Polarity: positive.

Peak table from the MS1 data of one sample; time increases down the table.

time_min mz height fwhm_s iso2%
16.66 423.345 9.6e1 9 -
16.66 598.495 9.2e1 4 -
16.66 261.145 9.2e1 4 -
16.66 712.594 9.0e1 7 -
16.66 513.399 7.9e1 9 -
16.66 728.564 7.2e1 2 -
16.66 442.341 5.1e1 4 -
16.66 280.162 5.0e1 3 -
16.66 456.429 4.6e1 4 -
16.67 568.566 1.4e2 10 -
16.67 556.443 1.3e2 4 -
16.67 429.232 1.1e2 5 -
16.67 498.488 8.6e1 14 -
16.67 698.587 8.5e1 4 -
16.67 617.558 8.3e1 8 -
16.67 461.370 7.8e1 17 -
16.67 435.358 7.6e1 27 -
16.67 514.420 6.4e1 11 -
16.67 389.277 4.6e1 5 -
16.67 837.572 4.3e1 4 -
16.67 732.701 4.1e1 5 -
16.67 113.131 3.4e1 3 -
16.67 195.120 3.2e1 5 -
16.68 544.459 1.1e2 11 -
16.68 660.607 1.0e2 5 -
16.68 672.605 8.8e1 7 -
16.68 645.586 6.6e1 5 -
16.68 419.344 6.6e1 4 -
16.68 651.627 6.4e1 11 -
16.68 541.539 5.7e1 4 -
16.68 471.355 5.6e1 9 -
16.68 354.283 5.0e1 5 -
16.68 427.385 4.1e1 4 -
16.68 412.377 3.9e1 5 -
16.68 589.522 1.1e2 9 -
16.68 394.318 1.0e2 4 -
16.68 783.554 8.1e1 4 -
16.68 476.404 7.4e1 16 -
16.68 556.563 5.9e1 26 -
16.68 395.329 4.3e1 8 -
